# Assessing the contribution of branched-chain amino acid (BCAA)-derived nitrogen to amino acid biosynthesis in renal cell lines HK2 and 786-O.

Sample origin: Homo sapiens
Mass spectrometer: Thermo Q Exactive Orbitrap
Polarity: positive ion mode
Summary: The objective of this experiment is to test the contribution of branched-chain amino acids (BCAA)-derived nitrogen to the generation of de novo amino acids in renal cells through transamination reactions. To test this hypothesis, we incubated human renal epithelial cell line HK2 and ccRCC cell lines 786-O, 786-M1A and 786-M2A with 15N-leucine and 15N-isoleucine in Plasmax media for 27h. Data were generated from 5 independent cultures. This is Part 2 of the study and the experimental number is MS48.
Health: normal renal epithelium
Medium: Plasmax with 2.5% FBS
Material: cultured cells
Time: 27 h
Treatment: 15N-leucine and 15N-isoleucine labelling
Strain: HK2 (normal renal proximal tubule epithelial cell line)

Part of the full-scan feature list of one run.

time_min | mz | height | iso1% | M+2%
5.76 | 100.112 | 1.0e6 | - | -
5.76 | 126.120 | 2.0e5 | - | -
5.76 | 446.082 | 1.8e5 | - | -
5.76 | 392.286 | 1.4e5 | - | -
5.76 | 123.040 | 1.1e5 | - | -
5.76 | 456.129 | 1.1e5 | - | -
5.76 | 344.226 | 9.7e4 | - | -
5.76 | 129.127 | 8.8e4 | - | -
5.78 | 126.131 | 5.4e5 | - | -
5.78 | 126.140 | 4.9e5 | - | -
5.78 | 81.134 | 3.9e5 | - | -
5.78 | 166.072 | 2.4e5 | - | -
5.78 | 188.054 | 2.2e5 | - | -
5.78 | 212.127 | 2.0e5 | - | -
5.78 | 193.133 | 1.7e5 | - | -
5.78 | 215.093 | 1.7e5 | - | -
5.78 | 106.086 | 1.6e5 | - | -
5.78 | 228.122 | 1.6e5 | - | -
5.78 | 126.128 | 1.5e5 | - | -
5.78 | 168.166 | 1.4e5 | - | -
5.78 | 302.146 | 1.3e5 | - | -
5.78 | 212.060 | 1.3e5 | - | -
5.78 | 180.101 | 1.2e5 | - | -
5.78 | 260.185 | 1.1e5 | - | -
5.80 | 194.117 | 3.6e5 | - | -
5.80 | 264.158 | 2.0e5 | - | -
5.80 | 289.255 | 2.0e5 | - | -
5.80 | 126.098 | 1.7e5 | - | -
5.80 | 144.101 | 1.2e5 | - | -
5.80 | 126.176 | 1.2e5 | - | -
5.80 | 439.381 | 1.1e5 | - | -
5.80 | 333.188 | 9.9e4 | - | -
5.80 | 126.145 | 9.7e4 | - | -
5.82 | 198.112 | 1.4e5 | - | -
5.82 | 142.086 | 1.2e5 | - | -
5.82 | 126.147 | 1.0e5 | - | -
5.82 | 126.125 | 1.0e5 | - | -
5.82 | 261.159 | 9.2e4 | - | -
5.82 | 139.086 | 9.0e4 | - | -
5.84 | 118.090 | 1.6e5 | - | -
5.84 | 342.201 | 1.5e5 | - | -
5.84 | 224.127 | 1.4e5 | - | -
5.84 | 237.195 | 1.1e5 | - | -
5.84 | 150.037 | 8.6e4 | - | -
5.87 | 117.067 | 6.6e5 | - | -
5.87 | 356.216 | 6.5e5 | - | -
5.87 | 452.135 | 3.5e5 | - | -
5.87 | 127.133 | 3.5e5 | - | -
5.87 | 232.190 | 3.0e5 | - | -
5.87 | 212.084 | 2.9e5 | - | -
5.87 | 170.099 | 2.8e5 | - | -
5.87 | 79.124 | 2.3e5 | - | -
5.87 | 412.349 | 2.1e5 | - | -
5.87 | 103.124 | 2.0e5 | - | -
5.87 | 438.303 | 1.2e5 | - | -
5.87 | 508.345 | 1.2e5 | - | -
5.87 | 286.016 | 1.0e5 | - | -
5.87 | 228.058 | 9.7e4 | - | -
5.87 | 188.127 | 8.9e4 | - | -
5.89 | 117.073 | 9.0e5 | - | -
5.89 | 172.115 | 6.1e5 | - | -
5.89 | 196.080 | 4.1e5 | - | -
5.89 | 193.094 | 2.3e5 | - | -
5.89 | 540.445 | 1.2e5 | - | -
5.89 | 168.122 | 1.1e5 | - | -
5.89 | 337.223 | 9.9e4 | - | -
5.89 | 366.282 | 9.6e4 | - | -
5.89 | 318.153 | 9.2e4 | - | -
5.89 | 196.864 | 9.1e4 | - | -
5.91 | 292.034 | 1.3e5 | - | -
5.91 | 462.145 | 1.0e5 | - | -
5.91 | 244.117 | 1.0e5 | - | -
5.93 | 261.120 | 1.1e6 | 13 | -
5.93 | 88.075 | 5.9e5 | - | -
5.93 | 175.057 | 4.7e5 | - | -
5.93 | 126.122 | 3.7e5 | - | -
5.93 | 126.149 | 3.0e5 | - | -
5.93 | 94.065 | 1.9e5 | - | -
5.93 | 143.081 | 1.5e5 | - | -
5.93 | 240.170 | 1.5e5 | - | -
5.93 | 383.216 | 1.3e5 | - | -
5.95 | 313.174 | 2.9e5 | - | -
5.95 | 316.283 | 2.9e5 | - | -
5.95 | 213.093 | 2.4e5 | - | -
5.95 | 260.221 | 2.0e5 | - | -
5.95 | 262.143 | 1.9e5 | - | -
5.95 | 225.134 | 1.1e5 | - | -
5.95 | 189.123 | 9.2e4 | - | -
5.95 | 260.127 | 9.2e4 | - | -
5.95 | 306.253 | 9.1e4 | - | -
5.95 | 210.169 | 8.6e4 | - | -
5.97 | 98.984 | 6.3e5 | - | -
5.97 | 212.105 | 2.9e5 | - | -
5.97 | 236.112 | 1.2e5 | - | -
5.97 | 204.113 | 9.0e4 | - | -
6.01 | 116.104 | 2.3e5 | - | -
6.01 | 239.148 | 1.8e5 | - | -
6.01 | 364.341 | 1.7e5 | - | -
6.01 | 97.039 | 1.3e5 | - | -
6.01 | 199.179 | 1.1e5 | - | -
6.03 | 142.122 | 2.0e5 | - | -
6.03 | 245.149 | 1.3e5 | - | -
6.03 | 142.116 | 1.2e5 | - | -
6.03 | 252.158 | 9.1e4 | - | -
6.05 | 306.180 | 2.0e5 | - | -
6.10 | 506.346 | 1.5e5 | - | -
6.10 | 335.906 | 1.3e5 | - | -
6.12 | 114.128 | 2.8e5 | - | -
6.12 | 446.064 | 2.5e5 | - | -
6.12 | 84.063 | 2.2e5 | - | -
6.12 | 251.174 | 1.8e5 | - | -
6.14 | 116.034 | 5.6e5 | - | -
6.16 | 136.021 | 6.7e5 | - | -
6.16 | 244.093 | 3.9e5 | - | -
6.16 | 355.204 | 2.4e5 | - | -
6.16 | 80.049 | 1.8e5 | - | -
6.16 | 192.074 | 1.7e5 | - | -
6.18 | 444.067 | 7.0e5 | - | -
6.18 | 116.052 | 5.8e5 | - | -
6.18 | 116.089 | 5.0e5 | - | -
6.18 | 80.948 | 2.9e5 | - | -
6.20 | 101.107 | 1.8e5 | - | -
6.24 | 98.984 | 5.1e5 | - | -
6.24 | 232.130 | 3.1e5 | - | -
6.24 | 149.117 | 3.0e5 | - | -
6.24 | 114.128 | 2.7e5 | - | -
6.24 | 117.060 | 2.6e5 | - | -
6.24 | 82.052 | 2.3e5 | - | -
6.26 | 428.238 | 1.4e5 | - | -
6.28 | 442.070 | 7.2e5 | - | -
6.28 | 297.078 | 2.6e5 | - | -
6.28 | 356.217 | 1.1e5 | - | -
6.30 | 158.094 | 3.0e5 | - | -
6.30 | 562.408 | 1.3e5 | - | -
6.30 | 368.165 | 1.3e5 | - | -
6.30 | 445.069 | 1.2e5 | - | -
6.30 | 91.988 | 1.2e5 | - | -
6.32 | 333.055 | 3.5e5 | - | -
6.32 | 90.091 | 3.0e5 | - | -
6.32 | 117.054 | 2.6e5 | - | -
6.32 | 388.225 | 1.3e5 | - | -
6.35 | 253.115 | 8.4e5 | - | -
6.35 | 195.087 | 6.1e5 | - | -
6.35 | 154.026 | 3.1e5 | - | -
6.37 | 526.430 | 3.6e5 | - | -
6.37 | 310.151 | 2.6e5 | - | -
6.37 | 253.969 | 1.4e5 | - | -
6.39 | 275.950 | 3.4e5 | - | -
6.39 | 98.060 | 2.9e5 | - | -
6.41 | 117.077 | 8.0e5 | - | -
6.41 | 277.948 | 2.4e5 | - | -
6.43 | 108.080 | 2.6e5 | - | -
6.43 | 220.181 | 2.1e5 | - | -
6.43 | 207.158 | 1.0e5 | - | -
6.43 | 193.094 | 9.2e4 | - | -
6.45 | 261.120 | 2.7e5 | - | -
6.45 | 282.119 | 1.2e5 | - | -
6.47 | 570.455 | 2.3e5 | - | -
6.47 | 217.992 | 2.3e5 | - | -
6.51 | 279.158 | 2.9e5 | - | -
6.51 | 89.071 | 1.8e5 | - | -
6.51 | 336.310 | 1.6e5 | - | -
6.53 | 80.948 | 3.1e5 | - | -
6.53 | 332.004 | 2.4e5 | - | -
6.53 | 123.055 | 2.2e5 | - | -
6.53 | 320.242 | 2.0e5 | - | -
6.53 | 117.086 | 9.3e4 | - | -
6.53 | 190.049 | 8.9e4 | - | -
6.55 | 125.090 | 2.1e5 | - | -
6.55 | 130.086 | 2.1e5 | - | -
6.55 | 172.096 | 1.9e5 | - | -
6.55 | 262.143 | 1.8e5 | - | -
6.55 | 400.243 | 1.5e5 | - | -
6.55 | 206.101 | 1.4e5 | - | -
6.57 | 98.984 | 6.1e5 | - | -
6.57 | 136.112 | 4.2e5 | - | -
6.57 | 276.195 | 3.7e5 | - | -
6.57 | 140.010 | 3.0e5 | - | -
6.57 | 191.110 | 2.4e5 | - | -
6.57 | 136.061 | 2.3e5 | - | -
6.57 | 174.991 | 1.8e5 | - | -
6.57 | 193.133 | 1.6e5 | - | -
6.57 | 94.065 | 1.6e5 | - | -
6.57 | 237.195 | 1.5e5 | - | -
6.57 | 257.149 | 1.5e5 | - | -
6.57 | 125.107 | 1.4e5 | - | -
6.57 | 260.221 | 1.4e5 | - | -
6.57 | 202.180 | 1.3e5 | - | -
6.57 | 119.083 | 1.3e5 | - | -
6.57 | 82.945 | 1.3e5 | - | -
6.59 | 198.010 | 4.4e5 | - | -
6.59 | 212.084 | 2.8e5 | - | -
6.59 | 113.107 | 2.7e5 | - | -
6.59 | 212.127 | 1.8e5 | - | -
6.59 | 165.113 | 1.6e5 | - | -
6.59 | 264.158 | 1.4e5 | - | -
6.59 | 275.257 | 1.4e5 | - | -
6.59 | 170.096 | 1.3e5 | - | -
6.59 | 247.165 | 1.3e5 | - | -
6.59 | 289.255 | 1.2e5 | - | -
